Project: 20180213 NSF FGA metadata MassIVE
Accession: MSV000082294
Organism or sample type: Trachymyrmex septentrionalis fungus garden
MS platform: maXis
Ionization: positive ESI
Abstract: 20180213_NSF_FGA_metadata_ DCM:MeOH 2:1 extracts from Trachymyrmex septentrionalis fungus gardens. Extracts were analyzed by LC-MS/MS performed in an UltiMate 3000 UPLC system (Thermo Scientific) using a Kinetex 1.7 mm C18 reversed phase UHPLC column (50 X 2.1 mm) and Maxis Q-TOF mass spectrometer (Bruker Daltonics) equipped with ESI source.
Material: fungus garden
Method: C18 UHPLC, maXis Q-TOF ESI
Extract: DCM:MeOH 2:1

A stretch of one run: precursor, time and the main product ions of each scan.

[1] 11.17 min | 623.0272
mass_to_charge: [623.0281,540.0053,558.0168,477.9899,455.9794,393.9645,541.0219,415.9737,289.9481,243.9433,475.9811,331.9585,125.9889,395.9629,353.9664,621.4116,396.9594,496.3792,274.9278,620.5121,285.9512,413.9708,245.9352,141.0070,417.9783,538.0060,212.9212,455.9325]
rel: [100,83,34,33,26,19,18,17,15,15,15,13,12,11,11,11,10,10,10,10,10,10,10,9,9,9,9,9]

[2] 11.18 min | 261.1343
mass_to_charge: [259.2054,117.9572,115.9606,147.1056,184.1065,200.1096,192.8506]
rel: [100,95,91,77,49,47,36]

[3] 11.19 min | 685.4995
mass_to_charge: [617.4837,618.4991,619.5324,551.0410,271.1536,389.0121,279.2536,618.5896,586.5064,449.1894,156.0684,618.3730,381.3494,681.5585,227.1366,599.9432,512.1878,617.6081,463.4748,141.0002,444.2656,459.2348,683.4615,332.6573,227.1805,546.9794,484.9416,505.3759]
rel: [100,77,22,19,18,17,15,15,15,15,15,15,14,13,12,11,11,11,10,10,10,9,9,9,9,9,8,8]

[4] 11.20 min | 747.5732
mass_to_charge: [747.5798,745.5675,635.4556,633.4322,521.3144,745.4958,634.4185,335.1180,195.0081,423.3823,523.3239,352.2414,365.2796,347.1837,349.2089,620.5134,449.1599,524.3281,184.0754,491.3604,506.3154,675.2889,744.5792,636.4430,636.4723,581.9507,521.3644,599.5089]
rel: [100,41,20,11,8,7,6,5,4,4,4,4,4,3,3,3,3,3,3,3,3,3,3,3,3,3,3,3]

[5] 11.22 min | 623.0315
mass_to_charge: [623.0374,540.0023,477.9926,558.0175,455.9824,393.9762,541.0125,415.9736,476.0023,558.0607,413.9767,351.9621,291.9340,416.9861,267.9410,104.9911,254.9252,558.1029,459.9956,186.9620,140.0057,559.0305,457.9569,354.9733,540.9822,457.9943,520.0027,533.2790]
rel: [100,97,39,34,33,27,21,19,15,15,14,13,13,13,12,12,11,10,10,10,10,9,9,9,9,9,9,9]

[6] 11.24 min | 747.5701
mass_to_charge: [745.5524,747.5679,633.4327,521.3102,635.4472,634.4365,409.1881,522.3109,744.1528,681.5386,745.6796,745.1622,339.1581,478.9878,464.2727,523.3317,169.0524,391.1995,717.5799,636.4759,321.2539,532.3790,618.4986,536.5065,434.2259,691.6147,393.1949,462.9972]
rel: [100,58,28,11,10,6,6,6,6,6,5,5,4,4,4,4,3,3,3,3,3,3,3,3,2,2,2,2]

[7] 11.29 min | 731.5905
mass_to_charge: [731.6008,293.2112,729.5602,335.2257,576.5113,167.9977,97.1029,206.1987,182.9960,727.9763,414.9728,594.5804,728.5635,711.4507,728.4753,341.1670,710.9960,454.2803,237.0798,175.0285,311.2318,461.2312,469.0106,729.7991,462.0162,697.5762,338.1668,213.0264]
rel: [100,66,19,16,15,15,14,13,13,13,12,12,12,12,11,11,11,10,10,10,10,10,10,10,9,9,9,9]

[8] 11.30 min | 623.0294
mass_to_charge: [540.0036,623.0371,477.9883,558.0224,541.0059,393.9697,475.9862,413.9743,621.4097,242.9723,455.9928,371.9616,431.9888,557.1880,478.9890,333.9504,620.6445,395.9764,414.9699,559.1870,290.9206,248.9861,141.0025,254.9158,475.9227,489.0082,322.1225,477.8895]
rel: [100,85,44,38,23,20,17,14,13,12,12,12,10,10,10,9,8,8,8,8,8,8,8,8,8,8,7,7]

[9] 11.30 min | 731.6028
mass_to_charge: [293.2111,243.0517,470.3452,653.5247,680.1628,169.0564,315.1920,377.2520,322.2752,338.1575,205.0804,729.4260,715.5326,184.0409,693.0084,526.9380,257.1953,728.5574,729.5563,664.5488,729.3079,309.1331,569.1731,294.1939,445.2978,691.9722,368.2690,339.1507]
rel: [100,20,18,18,18,17,17,16,16,15,15,14,14,13,12,12,11,11,11,10,10,10,10,10,10,10,9,9]

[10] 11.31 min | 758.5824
mass_to_charge: [690.5909,691.6004,184.0761,164.0072,756.9861,758.5745,593.5552,349.2379,279.2446,240.0528,135.8974,713.5734,504.2042,692.5995,483.1806,738.6504,696.2830,178.9099,217.1945,190.1567,302.2208,756.5900,261.2618,408.3743,481.2456,616.5142,429.0267,437.2105]
rel: [100,53,44,20,13,12,11,9,9,8,8,8,7,7,7,7,6,6,6,6,6,6,5,5,5,5,5,5]

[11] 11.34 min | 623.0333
mass_to_charge: [623.0239,540.0109,558.0225,393.9595,477.9732,331.9518,455.9778,475.9839,478.9793,289.9341,478.0074,125.9905,311.9707,541.0007,121.9909,267.9383,311.0183,457.9460,140.1068,334.9268,589.4252,270.0000,413.9855,392.0301,189.0010,333.9511,497.9987,210.9590]
rel: [100,92,30,28,26,26,26,24,24,23,19,19,17,17,17,17,17,16,16,15,15,15,15,15,14,14,14,13]

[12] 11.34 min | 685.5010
mass_to_charge: [617.5074,618.5109,310.7531,215.1777,361.2807,115.0919,619.5199,163.1519,138.9755,479.2337,279.2132,412.3518,587.3569,110.0567,685.4935,613.6084,643.6010,615.0319,547.4784,534.4073,683.2312,580.4307,602.9404,646.9529,344.1604,451.2233,551.4769,683.2929]
rel: [100,33,20,12,12,12,12,11,11,11,10,10,10,9,9,9,9,9,8,7,7,7,7,6,6,6,6,5]
